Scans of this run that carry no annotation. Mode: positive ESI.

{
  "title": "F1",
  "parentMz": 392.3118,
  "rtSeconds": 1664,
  "ions": {"126.0372": 14, "175.9279": 17, "263.1512": 18, "266.1304": 18, "321.2177": 16, "374.3389": 16, "377.3300": 44, "389.2820": 18, "390.2732": 181, "392.3107": 999}
}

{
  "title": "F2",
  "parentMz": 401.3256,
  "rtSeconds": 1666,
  "ions": {"91.0478": 69, "107.0865": 89, "113.0927": 91, "277.2162": 541, "278.2246": 168, "295.2271": 999, "296.2341": 150, "365.2998": 756, "366.2971": 99, "399.3121": 146}
}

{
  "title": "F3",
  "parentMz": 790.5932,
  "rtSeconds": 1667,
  "ions": {"133.0887": 45, "423.3065": 422, "424.3108": 107, "429.2544": 64, "459.2839": 26, "591.3582": 369, "592.3593": 191, "605.5480": 306, "773.5462": 39, "790.5873": 999}
}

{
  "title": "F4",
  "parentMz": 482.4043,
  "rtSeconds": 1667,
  "ions": {"117.0922": 83, "133.0833": 96, "273.2423": 302, "283.1720": 999, "284.1758": 184, "331.2852": 115, "431.3174": 116, "432.3154": 84, "465.3789": 791, "466.3704": 193}
}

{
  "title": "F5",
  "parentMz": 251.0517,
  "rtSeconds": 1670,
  "ions": {"95.0434": 999, "98.9781": 413, "107.0283": 369, "107.9106": 195, "109.0922": 347, "121.0252": 380, "131.0393": 239, "153.0713": 456, "226.2798": 65}
}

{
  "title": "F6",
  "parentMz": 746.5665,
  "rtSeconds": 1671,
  "ions": {"133.0849": 68, "374.2987": 25, "385.1596": 38, "547.3297": 488, "548.3339": 149, "657.4525": 27, "729.5227": 96, "730.5508": 36, "733.5046": 24, "746.5571": 999}
}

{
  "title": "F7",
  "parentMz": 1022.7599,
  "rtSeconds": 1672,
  "ions": {"105.0618": 25, "117.0894": 98, "118.0920": 25, "407.2917": 40, "523.3796": 22, "656.3879": 22, "751.5074": 24, "1005.5336": 27, "1006.7211": 31, "1022.7563": 999}
}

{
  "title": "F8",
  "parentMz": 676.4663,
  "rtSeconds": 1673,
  "ions": {"291.2186": 61, "299.2544": 34, "335.2499": 25, "413.2859": 23, "443.2642": 25, "537.4774": 49, "659.4178": 52, "661.4380": 29, "674.4891": 56, "676.4622": 999}
}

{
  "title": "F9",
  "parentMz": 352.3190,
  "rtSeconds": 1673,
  "ions": {"95.0816": 194, "105.0290": 82, "107.0814": 59, "109.0981": 102, "289.2797": 77, "307.3009": 362, "308.3093": 89, "317.2802": 125, "335.2990": 999, "336.2961": 416}
}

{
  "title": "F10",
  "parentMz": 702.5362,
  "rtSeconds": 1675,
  "ions": {"283.2707": 46, "423.3073": 46, "487.2853": 41, "503.3029": 481, "504.3116": 102, "613.4316": 125, "685.4969": 164, "686.5123": 45, "689.4805": 131, "702.5278": 999}
}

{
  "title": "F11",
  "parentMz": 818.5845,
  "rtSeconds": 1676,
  "ions": {"105.0661": 748, "391.2707": 329, "423.3079": 753, "424.3117": 315, "453.3340": 329, "595.3461": 725, "803.4919": 410, "804.4580": 520, "804.5947": 324, "818.5754": 999}
}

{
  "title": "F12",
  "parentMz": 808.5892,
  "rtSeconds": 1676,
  "ions": {"93.0693": 849, "109.0627": 833, "295.2061": 833, "401.7199": 899, "439.4048": 799, "480.3404": 999, "534.2267": 816, "597.1667": 949, "734.4355": 883, "793.5314": 966}
}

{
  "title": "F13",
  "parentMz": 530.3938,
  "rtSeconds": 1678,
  "ions": {"291.2286": 999, "292.2344": 151, "293.1717": 121, "305.2457": 151, "311.1833": 420, "331.2571": 159, "359.2041": 456, "485.3507": 206, "513.3751": 252, "514.3820": 110}
}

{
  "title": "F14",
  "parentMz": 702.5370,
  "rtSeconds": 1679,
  "ions": {"133.0832": 46, "309.1947": 28, "503.3057": 632, "504.3044": 218, "505.3029": 47, "613.4369": 31, "685.5042": 84, "686.5099": 40, "689.4729": 71, "702.5335": 999}
}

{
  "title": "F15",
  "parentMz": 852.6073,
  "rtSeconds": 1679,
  "ions": {"119.0447": 370, "134.0977": 348, "291.2411": 276, "293.1998": 287, "337.2147": 292, "423.2982": 607, "457.3396": 292, "607.3781": 304, "836.5880": 635, "852.6001": 999}
}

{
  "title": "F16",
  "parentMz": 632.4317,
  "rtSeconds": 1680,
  "ions": {"291.2243": 50, "343.2038": 21, "357.1528": 31, "519.3014": 184, "520.2975": 61, "521.2976": 23, "615.3927": 27, "629.4451": 32, "630.5935": 24, "632.4290": 999}
}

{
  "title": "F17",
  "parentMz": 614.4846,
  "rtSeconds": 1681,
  "ions": {"291.2292": 698, "317.2471": 167, "335.2530": 172, "399.2352": 404, "415.2515": 999, "416.2577": 186, "525.3754": 586, "597.4512": 157, "601.4275": 666, "614.4805": 451}
}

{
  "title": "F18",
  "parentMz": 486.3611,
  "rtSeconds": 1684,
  "ions": {"121.0649": 170, "291.2331": 326, "305.2473": 464, "311.1838": 128, "315.1779": 999, "316.1786": 156, "329.1968": 173, "335.2577": 134, "441.3156": 296, "469.3435": 305}
}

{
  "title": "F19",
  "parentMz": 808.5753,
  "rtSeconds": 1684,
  "ions": {"133.0816": 74, "147.1063": 63, "291.2493": 111, "317.2251": 65, "376.2971": 63, "657.4586": 78, "658.4500": 78, "791.5716": 80, "792.5141": 122, "808.5762": 999}
}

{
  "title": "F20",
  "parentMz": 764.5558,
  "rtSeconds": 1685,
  "ions": {"121.0667": 36, "306.2568": 36, "426.2880": 36, "555.3803": 40, "579.5181": 55, "613.4317": 125, "747.5117": 149, "748.5071": 96, "762.4772": 51, "764.5465": 999}
}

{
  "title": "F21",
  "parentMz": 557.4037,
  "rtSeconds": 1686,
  "ions": {"105.0647": 549, "119.0749": 400, "291.2272": 483, "305.2359": 522, "371.2236": 999, "412.3109": 427, "423.3028": 849, "424.3035": 394, "539.4119": 472, "555.3766": 610}
}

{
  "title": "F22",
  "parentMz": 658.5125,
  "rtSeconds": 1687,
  "ions": {"133.0843": 41, "415.2506": 48, "459.2794": 999, "460.2813": 222, "461.2831": 44, "569.4007": 47, "641.4755": 74, "642.4859": 43, "645.4602": 49, "658.5096": 890}
}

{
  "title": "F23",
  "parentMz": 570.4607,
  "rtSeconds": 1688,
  "ions": {"269.1734": 166, "291.2296": 341, "331.2604": 140, "335.2552": 491, "337.1973": 158, "355.2083": 556, "371.2264": 999, "372.2284": 141, "481.3497": 255, "557.4040": 371}
}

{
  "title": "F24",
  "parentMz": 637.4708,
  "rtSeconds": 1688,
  "ions": {"117.0881": 340, "291.2139": 761, "357.1290": 330, "407.2969": 514, "465.3291": 626, "499.3364": 382, "502.3578": 277, "603.3720": 442, "618.4399": 333, "635.4069": 999}
}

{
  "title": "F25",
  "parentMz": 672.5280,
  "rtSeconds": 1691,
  "ions": {"273.2405": 173, "318.2764": 72, "405.3122": 85, "423.3196": 391, "464.3784": 87, "655.4894": 390, "656.4962": 105, "657.4988": 79, "670.4801": 73, "672.5188": 999}
}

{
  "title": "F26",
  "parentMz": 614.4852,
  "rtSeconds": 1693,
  "ions": {"291.2254": 45, "327.1975": 67, "371.2231": 67, "415.2519": 999, "416.2570": 215, "417.2518": 44, "525.3715": 40, "597.4530": 74, "601.4271": 32, "614.4814": 430}
}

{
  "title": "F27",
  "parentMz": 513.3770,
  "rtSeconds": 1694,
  "ions": {"291.2251": 999, "309.3061": 327, "311.1814": 392, "361.2421": 310, "393.2544": 439, "473.3240": 302, "481.3073": 366, "510.5587": 418, "511.2993": 512, "511.5658": 508}
}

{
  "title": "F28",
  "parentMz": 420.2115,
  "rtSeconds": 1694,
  "ions": {"274.1379": 10, "277.2123": 45, "295.2197": 17, "296.2253": 14, "302.1076": 20, "365.3046": 46, "366.3055": 19, "406.2376": 10, "418.1508": 11, "420.2127": 999}
}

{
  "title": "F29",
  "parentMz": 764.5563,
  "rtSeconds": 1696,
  "ions": {"121.0571": 26, "291.2323": 36, "487.2865": 23, "573.3961": 36, "613.4299": 117, "614.4296": 42, "671.4745": 41, "747.5266": 97, "748.5297": 63, "764.5475": 999}
}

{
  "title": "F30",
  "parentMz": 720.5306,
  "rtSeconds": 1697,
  "ions": {"291.2305": 48, "335.2577": 51, "443.2625": 40, "569.4064": 131, "570.4020": 39, "627.4346": 70, "703.4901": 121, "704.5113": 101, "718.4954": 64, "720.5205": 999}
}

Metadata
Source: Microbacteriaceae
Acquired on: micrOTOF-Q II
Method: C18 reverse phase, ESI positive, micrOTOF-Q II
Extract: ethyl acetate
Medium: A1 liquid medium
Material: bacterial culture extract
Setting: marine, Antarctica
Insecticidal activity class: C
Dataset: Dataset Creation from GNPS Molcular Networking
